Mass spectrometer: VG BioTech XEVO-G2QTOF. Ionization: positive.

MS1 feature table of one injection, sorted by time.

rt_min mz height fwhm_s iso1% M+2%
12.40 236.966 4.8e2 2 - -
12.40 254.151 4.4e2 2 - -
12.40 236.144 5.3e2 2 - -
12.40 367.184 4.1e2 2 - -
12.41 254.155 3.4e2 1 27 -
12.41 289.143 7.1e2 3 - -
12.41 236.962 6.3e2 4 - -
12.42 335.198 4.1e2 2 - -
12.42 354.410 3.3e2 1 - -
12.42 171.150 4.8e2 2 - -
12.42 146.982 5.3e2 1 - -
12.42 143.127 4.1e2 1 - -
12.42 225.173 3.1e2 1 - -
12.42 234.962 5.3e2 5 - -
12.42 225.167 4.3e2 1 - -
12.42 351.188 3.2e2 1 - -
12.43 349.180 5.8e2 1 - -
12.43 536.157 3.4e2 1 - -
12.44 225.171 3.9e2 1 - -
12.44 558.093 6.1e2 1 - -
12.44 537.165 3.5e2 1 - -
12.44 254.155 4.3e2 3 - -
12.45 124.087 6.0e2 7 - -
12.45 225.163 3.2e2 1 - -
12.46 559.092 5.8e2 3 - -
12.46 349.176 3.7e2 4 - -
12.46 349.181 3.7e2 2 - -
12.46 100.076 3.7e2 3 - -
12.46 235.178 3.1e2 2 - -
12.48 536.169 3.9e2 4 - -
12.48 335.193 3.6e2 3 - -
12.49 353.209 3.2e2 2 - -
12.49 146.978 3.9e2 2 - -
12.49 225.166 4.0e2 4 - -
12.49 351.189 3.8e2 1 - -
12.50 289.142 5.4e2 3 - -
12.50 187.123 3.1e2 2 - -
12.50 124.086 7.2e2 5 - -
12.51 245.114 7.7e2 4 - -
12.51 558.086 3.5e2 1 - -
12.51 254.155 3.1e2 1 - -
12.51 236.959 4.9e2 1 - -
12.51 367.188 4.3e2 4 - -
12.51 234.962 5.7e2 2 - -
12.51 130.159 5.0e2 1 - -
12.51 171.149 6.1e2 2 - -
12.51 536.159 3.9e2 1 - -
12.51 240.159 3.5e2 2 - -
12.52 365.160 3.1e2 1 - -
12.52 367.181 4.1e2 2 - -
12.52 236.142 3.8e2 2 - -
12.53 207.158 3.2e2 1 - -
12.53 236.967 3.0e2 1 - -
12.53 365.175 3.1e2 1 - -
12.53 143.126 5.7e2 2 - -
12.53 557.083 4.2e2 1 - -
12.53 225.163 3.3e2 0 - -
12.54 335.203 3.6e2 3 - -
12.54 365.170 3.4e2 1 - -
12.55 234.961 4.8e2 1 - -
12.55 236.146 4.3e2 2 - -
12.55 245.113 6.5e2 1 - -
12.56 236.962 6.0e2 3 - -
12.56 146.976 6.7e2 1 - -
12.56 171.147 3.7e2 1 - -
12.57 146.980 8.6e2 5 - -
12.57 351.195 3.8e2 2 - -
12.57 335.198 5.3e2 1 - -
12.57 367.186 3.4e2 1 - -
12.57 130.158 7.5e2 3 - -
12.58 234.964 6.3e2 1 - -
12.58 289.139 3.7e2 1 - -
12.58 335.194 4.2e2 1 - -
12.58 240.160 3.9e2 2 - -
12.59 254.153 6.2e2 3 - -
12.59 245.118 5.8e2 1 - -
12.60 202.180 4.6e2 4 - -
12.60 236.960 6.1e2 1 - -
12.60 233.076 3.6e2 1 - -
12.60 143.126 4.6e2 3 - -
12.60 349.177 3.6e2 1 - -
12.61 225.167 6.5e2 2 - -
12.61 234.956 3.6e2 1 - -
12.61 171.142 3.5e2 1 - -
12.62 130.162 3.8e2 1 - -
12.62 234.960 6.0e2 1 - -
12.62 335.200 3.9e2 5 - -
12.63 236.143 5.5e2 5 - -
12.63 236.965 5.4e2 3 - -
12.64 225.168 7.6e2 2 - -
12.64 234.969 5.2e2 1 - -
12.64 353.206 3.1e2 1 - -
12.65 367.187 4.4e2 1 - -
12.65 254.154 4.9e2 2 - -
12.65 335.190 3.2e2 1 - -
12.65 234.964 5.8e2 5 - -
12.65 158.116 3.3e2 1 - -
12.66 245.114 6.8e2 3 - -
12.66 236.962 4.5e2 1 - -
12.67 146.984 3.4e2 1 - -
12.67 124.087 7.7e2 4 - -
12.67 349.181 3.8e2 3 - -
12.68 143.126 4.1e2 1 - -
12.68 245.108 3.3e2 1 - -
12.68 289.142 4.4e2 5 - -
12.68 225.163 3.2e2 1 - -
12.69 245.118 6.6e2 1 - -
12.69 202.178 3.3e2 2 - -
12.69 335.193 3.5e2 1 - -
12.69 225.167 3.7e2 2 - -
12.70 189.959 3.3e2 1 - -
12.70 170.094 3.0e2 1 - -
12.70 245.114 6.7e2 2 - -
12.70 236.144 3.9e2 2 - -
12.70 236.967 3.6e2 1 - -
12.70 171.154 3.1e2 1 - -
12.70 289.146 4.3e2 1 - -
12.70 365.171 3.2e2 1 - -
12.71 171.147 4.2e2 2 - -
12.71 349.178 3.7e2 4 36 -
12.71 234.960 4.1e2 1 - -
12.72 171.151 3.7e2 1 - -
12.72 351.199 3.2e2 1 - -
12.72 335.202 4.0e2 1 - -
12.72 143.123 5.7e2 3 - -
12.73 351.191 4.6e2 2 - -
12.73 367.192 3.5e2 3 - -
12.74 367.182 3.2e2 1 - -
12.74 171.148 5.0e2 2 - -
12.74 289.141 4.5e2 4 - -
12.74 236.962 5.5e2 3 - -
12.74 236.141 4.0e2 1 - -
12.75 351.198 4.1e2 1 - -
12.76 335.203 3.2e2 1 - -
12.76 245.117 7.5e2 3 - -
12.77 146.980 5.7e2 3 - -
12.77 169.047 4.2e2 1 - -
12.77 391.043 6.5e2 1 - -
12.77 633.126 6.1e2 1 - -
12.77 393.054 4.8e2 1 - -
12.77 355.930 4.6e2 1 - -
12.77 250.132 3.8e2 0 - -
12.77 204.087 3.4e2 1 - -
12.77 649.118 3.3e2 1 - -
12.77 114.016 8.6e2 0 - -
12.77 158.117 6.7e2 1 - -
12.77 337.088 6.3e2 1 - -
12.77 190.981 5.9e2 1 - -
12.77 226.012 5.8e2 1 - -
12.77 449.112 5.3e2 2 - -
12.77 393.062 5.1e2 1 - -
12.77 268.949 5.1e2 1 - -
12.77 647.103 4.6e2 0 - -
12.77 409.183 4.5e2 1 - -
12.77 382.101 4.2e2 1 - -
12.77 353.088 3.9e2 1 - -
12.77 116.069 3.8e2 1 - -
12.77 95.044 3.7e2 1 - -
12.77 124.090 3.3e2 1 - -
12.77 147.076 3.3e2 1 - -
12.77 121.066 3.1e2 1 - -
12.77 161.097 3.1e2 1 - -
12.78 425.159 6.3e2 1 - -
12.78 249.126 5.3e2 1 - -
12.78 73.531 4.8e2 1 - -
12.78 351.070 4.6e2 1 - -
12.78 118.086 4.5e2 1 - -
12.78 94.548 3.8e2 2 - -
12.78 343.924 6.5e2 1 - -
12.78 145.048 6.4e2 1 - -
12.78 200.127 5.6e2 1 - -
12.78 221.988 4.6e2 1 - -
12.78 97.029 4.1e2 1 - -
12.78 85.028 4.0e2 2 - -
12.78 221.533 3.6e2 2 - -
12.78 302.900 8.9e2 2 - -
12.78 195.988 8.0e2 1 - -
12.78 447.053 5.9e2 1 - -
12.78 438.039 5.2e2 1 - -
12.78 290.057 3.5e2 1 - -
12.78 220.541 8.5e2 1 - -
12.78 399.045 6.1e2 1 - -
12.78 392.051 4.9e2 1 - -
12.78 160.026 4.6e2 1 - -
12.78 128.103 3.5e2 1 - -
12.78 236.991 6.6e2 1 - -
12.78 382.930 5.9e2 1 - -
12.78 282.994 3.3e2 1 - -
12.79 200.023 8.0e2 1 - -
12.79 179.993 4.5e2 1 - -
12.79 191.021 4.2e2 1 - -
12.79 399.051 4.0e2 1 - -
12.79 137.965 7.4e2 2 - -
12.79 257.937 6.2e2 1 - -
12.79 110.521 4.5e2 2 - -
12.79 136.062 4.3e2 2 - -
12.79 94.544 3.9e2 1 - -
12.79 289.893 3.9e2 1 - -
12.79 200.123 3.2e2 1 - -
12.79 201.024 3.1e2 1 - -
